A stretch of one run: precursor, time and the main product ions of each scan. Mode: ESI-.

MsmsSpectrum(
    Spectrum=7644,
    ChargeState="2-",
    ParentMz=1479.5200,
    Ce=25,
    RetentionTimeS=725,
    masses=np.array([1866.4502, 745.5616, 744.5541, 732.7685, 301.9558, 283.2647, 282.9597, 282.2526, 281.2502, 268.3258, 193.3937, 165.6338, 156.4114, 126.0867, 116.9954]),
    heights=np.array([15, 52, 73, 15, 28, 31, 16, 16, 100, 12, 11, 12, 12, 14, 14])
)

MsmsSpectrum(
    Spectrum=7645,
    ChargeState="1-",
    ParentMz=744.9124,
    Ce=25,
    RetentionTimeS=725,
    masses=np.array([480.3118, 284.2686, 283.2653, 282.2530, 281.2496, 196.0385, 140.0114]),
    heights=np.array([4, 3, 32, 10, 100, 2, 3])
)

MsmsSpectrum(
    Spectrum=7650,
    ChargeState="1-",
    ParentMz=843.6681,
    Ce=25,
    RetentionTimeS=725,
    masses=np.array([783.6406, 756.5635, 306.2522, 305.2498, 284.2689, 283.2651, 168.0428, 152.9953, 78.9580]),
    heights=np.array([100, 5, 3, 5, 2, 2, 19, 3, 8])
)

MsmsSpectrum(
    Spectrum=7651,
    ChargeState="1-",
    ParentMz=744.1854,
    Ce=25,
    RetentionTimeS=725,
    masses=np.array([480.3123, 283.2653, 281.2496, 140.0115]),
    heights=np.array([5, 32, 100, 2])
)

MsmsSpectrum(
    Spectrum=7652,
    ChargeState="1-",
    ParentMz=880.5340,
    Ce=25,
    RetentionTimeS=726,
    masses=np.array([834.5289, 820.6318, 812.5417, 744.5565, 283.2646, 281.2827, 281.2497, 112.9850]),
    heights=np.array([6, 8, 6, 56, 36, 8, 100, 14])
)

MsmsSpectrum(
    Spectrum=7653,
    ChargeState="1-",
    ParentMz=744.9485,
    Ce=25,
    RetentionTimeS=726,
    masses=np.array([480.3116, 284.2679, 283.2652, 282.2529, 281.2495, 140.0114]),
    heights=np.array([4, 4, 32, 13, 100, 3])
)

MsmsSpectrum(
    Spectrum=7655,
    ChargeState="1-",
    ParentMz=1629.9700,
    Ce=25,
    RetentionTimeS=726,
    masses=np.array([781.2085, 385.4693, 291.0940, 290.0892, 201.7399, 172.9465, 153.5143, 142.0506, 113.0238, 108.7249, 95.2463, 92.9659, 87.5112, 87.0079]),
    heights=np.array([13, 14, 13, 100, 12, 11, 13, 16, 20, 10, 10, 11, 10, 79])
)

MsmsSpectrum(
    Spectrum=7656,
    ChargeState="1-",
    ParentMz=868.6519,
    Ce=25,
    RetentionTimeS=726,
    masses=np.array([808.6248, 793.2570, 781.7310, 570.4322, 494.3634, 430.6561, 419.2638, 365.3475, 359.2979, 331.2656, 305.2502, 281.2524, 272.3317, 152.9955, 131.1496, 112.9849]),
    heights=np.array([40, 4, 4, 4, 9, 5, 4, 5, 5, 100, 11, 5, 4, 3, 3, 32])
)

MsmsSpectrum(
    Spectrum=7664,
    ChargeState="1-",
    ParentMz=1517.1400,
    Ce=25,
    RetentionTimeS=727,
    masses=np.array([771.5789, 770.5761, 745.5657, 744.5568, 586.6433, 480.3100, 310.2856, 309.2814, 301.8957, 286.2296, 284.2693, 283.2647, 282.2530, 281.2496, 253.2160, 217.1582, 176.4358, 170.1009, 140.0113, 115.3872, 111.9945, 100.3668]),
    heights=np.array([8, 9, 18, 22, 3, 4, 5, 16, 2, 2, 5, 25, 31, 100, 3, 3, 2, 2, 5, 2, 2, 2])
)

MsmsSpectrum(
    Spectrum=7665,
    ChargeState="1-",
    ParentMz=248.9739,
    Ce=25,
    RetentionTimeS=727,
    masses=np.array([248.9739, 112.9849]),
    heights=np.array([100, 2])
)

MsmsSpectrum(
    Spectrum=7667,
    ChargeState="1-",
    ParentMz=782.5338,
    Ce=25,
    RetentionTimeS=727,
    masses=np.array([714.5491, 494.3523, 480.3110, 450.3002, 333.2805, 319.2654, 309.2804, 305.2496, 297.2792, 295.2647, 283.2654, 281.2498, 267.2346, 196.0380, 140.0112]),
    heights=np.array([18, 2, 5, 3, 3, 100, 10, 56, 9, 6, 37, 36, 13, 3, 4])
)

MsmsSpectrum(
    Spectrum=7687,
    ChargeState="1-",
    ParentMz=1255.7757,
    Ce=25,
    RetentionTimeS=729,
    masses=np.array([1255.7750, 462.1722, 301.9036, 126.9045, 98.0615, 82.1085]),
    heights=np.array([100, 4, 8, 4, 4, 3])
)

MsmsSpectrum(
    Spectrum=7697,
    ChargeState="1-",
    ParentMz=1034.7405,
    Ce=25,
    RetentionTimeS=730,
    masses=np.array([988.7316, 808.6743, 664.6357, 488.3960, 456.9848, 420.3872, 225.9539, 221.0673, 179.0559, 161.0451, 143.0345, 119.0340, 113.0238, 101.0237, 97.0289, 89.0235]),
    heights=np.array([100, 8, 15, 8, 8, 16, 7, 10, 59, 60, 25, 23, 34, 45, 11, 51])
)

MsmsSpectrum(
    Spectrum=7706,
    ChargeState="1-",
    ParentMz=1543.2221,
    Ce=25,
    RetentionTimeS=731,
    masses=np.array([995.1266, 771.5687, 770.5703, 744.5563, 309.2812, 307.2661, 284.2695, 283.2647, 282.2538, 281.2495, 269.3748, 253.9288, 140.0108, 126.2139, 112.2963, 94.5445, 78.9581]),
    heights=np.array([2, 3, 6, 38, 8, 5, 2, 32, 8, 100, 3, 2, 4, 3, 2, 2, 3])
)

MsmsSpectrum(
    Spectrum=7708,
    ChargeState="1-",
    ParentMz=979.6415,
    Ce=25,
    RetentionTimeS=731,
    masses=np.array([783.6427, 507.3220, 365.8510, 314.7225, 180.9737, 112.9850]),
    heights=np.array([10, 4, 4, 4, 10, 100])
)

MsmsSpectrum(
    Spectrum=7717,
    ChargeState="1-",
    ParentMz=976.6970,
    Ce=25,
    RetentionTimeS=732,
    masses=np.array([930.6989, 908.5251, 895.1518, 839.6246, 768.6326, 750.6111, 671.7588, 612.7811, 606.5881, 347.7667, 315.6859, 301.9446, 179.0556, 174.9563, 161.0456, 155.9620, 143.0348, 119.0346, 113.0238, 101.8521, 101.0237, 89.0236]),
    heights=np.array([100, 15, 14, 16, 15, 16, 16, 14, 17, 13, 16, 28, 34, 72, 21, 14, 15, 24, 40, 12, 49, 71])
)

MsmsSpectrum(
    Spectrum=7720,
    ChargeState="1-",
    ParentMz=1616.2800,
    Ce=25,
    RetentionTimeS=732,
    masses=np.array([947.1575, 784.6467, 783.6392, 757.6219, 756.5973, 309.2824, 282.2531, 281.2508, 168.0432, 122.4037, 78.9583]),
    heights=np.array([5, 83, 100, 21, 11, 7, 9, 18, 16, 4, 12])
)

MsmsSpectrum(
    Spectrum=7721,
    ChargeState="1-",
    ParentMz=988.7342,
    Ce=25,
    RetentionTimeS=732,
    masses=np.array([988.7365, 826.6816, 664.6318, 420.3853, 365.3444, 301.8992, 267.9681, 221.0674, 179.0562, 174.9555, 161.0448, 143.0346, 119.0341, 113.0236, 112.9847, 101.0238, 97.0285, 89.0237]),
    heights=np.array([88, 21, 28, 31, 15, 30, 37, 30, 100, 41, 93, 39, 41, 58, 19, 86, 16, 91])
)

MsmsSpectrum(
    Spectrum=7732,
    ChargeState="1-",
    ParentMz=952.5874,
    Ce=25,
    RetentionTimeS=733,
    masses=np.array([654.4072, 281.8628, 180.9726, 166.0486, 131.0250, 128.9130, 112.9849]),
    heights=np.array([3, 3, 8, 3, 3, 3, 100])
)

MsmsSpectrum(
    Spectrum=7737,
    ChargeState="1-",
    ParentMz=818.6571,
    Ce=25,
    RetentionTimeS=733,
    masses=np.array([758.6199, 757.6168, 494.3536, 493.3513, 311.2875, 310.2843, 309.2811, 283.2561, 282.2530, 281.2496, 255.2344, 168.0428, 78.9582]),
    heights=np.array([100, 6, 3, 4, 4, 8, 10, 16, 46, 55, 9, 15, 5])
)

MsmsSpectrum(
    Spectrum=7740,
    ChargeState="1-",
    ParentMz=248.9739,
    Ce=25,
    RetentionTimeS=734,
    masses=np.array([248.9740, 211.0634, 112.9850, 112.0689]),
    heights=np.array([100, 1, 6, 1])
)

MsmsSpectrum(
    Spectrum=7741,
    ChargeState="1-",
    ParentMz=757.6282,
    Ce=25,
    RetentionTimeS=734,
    masses=np.array([757.6202, 493.3517, 492.3476, 475.3408, 310.2845, 309.2811, 282.2529, 281.2496, 168.0428, 78.9582]),
    heights=np.array([90, 7, 5, 3, 13, 14, 69, 100, 29, 11])
)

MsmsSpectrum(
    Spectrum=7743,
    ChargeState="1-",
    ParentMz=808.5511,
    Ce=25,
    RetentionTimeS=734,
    masses=np.array([758.6292, 756.5940, 740.5651, 436.2887, 331.2665, 321.2811, 309.2802, 307.2660, 305.2498, 303.2351, 301.8999, 282.2529, 281.2498]),
    heights=np.array([11, 8, 30, 7, 20, 100, 6, 8, 9, 6, 8, 4, 32])
)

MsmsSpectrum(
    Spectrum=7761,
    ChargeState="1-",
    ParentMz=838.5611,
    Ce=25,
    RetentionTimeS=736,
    masses=np.array([770.5717, 511.2501, 480.3088, 335.2984, 309.2814, 307.2652, 305.2523, 283.2641, 281.2497, 279.2347, 258.8518, 255.2348, 140.0112]),
    heights=np.array([52, 5, 7, 14, 26, 100, 6, 34, 66, 12, 6, 9, 5])
)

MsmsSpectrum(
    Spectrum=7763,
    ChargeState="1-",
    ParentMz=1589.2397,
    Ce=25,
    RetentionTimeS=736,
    masses=np.array([1460.2252, 1252.4910, 1200.7753, 775.5054, 757.6151, 756.5938, 492.3470, 365.4586, 309.2805, 301.9034, 282.2541, 281.2500, 232.5628, 110.3346, 107.3282, 102.5397, 90.5352]),
    heights=np.array([6, 5, 6, 6, 84, 50, 8, 6, 7, 11, 26, 100, 5, 4, 5, 5, 4])
)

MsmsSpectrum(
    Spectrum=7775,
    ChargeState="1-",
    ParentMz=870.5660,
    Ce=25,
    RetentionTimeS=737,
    masses=np.array([810.6603, 809.6595, 802.5795, 492.3481, 474.3389, 417.0390, 327.2340, 283.2436, 229.1971, 168.0430, 96.9592, 78.9581]),
    heights=np.array([100, 6, 48, 22, 6, 4, 83, 33, 5, 22, 6, 9])
)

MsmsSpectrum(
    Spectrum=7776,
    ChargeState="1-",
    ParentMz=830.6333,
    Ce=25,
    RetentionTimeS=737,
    masses=np.array([770.5941, 743.5640, 710.0002, 548.2089, 506.3281, 476.3576, 461.3096, 427.8798, 328.2382, 327.2352, 325.3123, 321.2810, 307.2642, 293.2496, 281.2495, 279.2347, 255.2337, 253.2163, 168.0433, 152.9960, 78.9580]),
    heights=np.array([49, 3, 2, 2, 6, 3, 3, 2, 3, 3, 3, 11, 12, 43, 100, 7, 3, 2, 3, 5, 3])
)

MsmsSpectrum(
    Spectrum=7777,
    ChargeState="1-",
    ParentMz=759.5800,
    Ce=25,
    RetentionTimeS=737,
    masses=np.array([494.3563, 467.3351, 466.3352, 310.3226, 310.2843, 309.2811, 298.2845, 297.2798, 284.2652, 283.2569, 282.2878, 282.2531, 281.2496, 270.2536, 269.2498, 256.2375, 255.2337, 255.2034, 219.2144, 217.8493, 176.0141, 168.0431, 140.0119, 78.9581]),
    heights=np.array([3, 6, 4, 6, 81, 93, 17, 18, 4, 17, 6, 89, 100, 10, 11, 40, 67, 4, 2, 3, 3, 19, 4, 8])
)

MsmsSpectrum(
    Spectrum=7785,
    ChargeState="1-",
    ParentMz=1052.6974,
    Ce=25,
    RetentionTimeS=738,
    masses=np.array([1052.6954, 813.2067, 563.4157, 207.2941, 177.2533, 164.5358, 113.2278]),
    heights=np.array([100, 3, 2, 2, 3, 2, 2])
)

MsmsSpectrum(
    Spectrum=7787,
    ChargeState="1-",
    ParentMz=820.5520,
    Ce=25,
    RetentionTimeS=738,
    masses=np.array([760.6168, 759.6117, 758.6057, 752.5615, 464.3159, 446.3066, 422.1014, 381.6986, 337.3131, 311.2884, 310.2841, 309.2805, 305.2497, 303.2349, 301.9041, 283.2575, 282.2527, 281.2496, 269.2497, 257.2397, 256.2371, 255.2338, 168.0422]),
    heights=np.array([62, 5, 3, 28, 9, 3, 2, 2, 5, 15, 28, 25, 100, 11, 4, 7, 14, 18, 4, 6, 20, 29, 3])
)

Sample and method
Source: Homo sapiens
Mass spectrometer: ABI Sciex 6600 TripleTOF
Preparation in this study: Cells washed with PBS, extracted with cold methanol/acetonitrile (1:1), dried, redissolved in acetonitrile/water; HILIC (BEH Amide) with ammonium acetate/hydroxide and acetonitrile gradient; AB Sciex 6600 TripleTOF, positive and negative modes.
Genotype: circLARP2 knockout
Material: Cultured cells
Strain: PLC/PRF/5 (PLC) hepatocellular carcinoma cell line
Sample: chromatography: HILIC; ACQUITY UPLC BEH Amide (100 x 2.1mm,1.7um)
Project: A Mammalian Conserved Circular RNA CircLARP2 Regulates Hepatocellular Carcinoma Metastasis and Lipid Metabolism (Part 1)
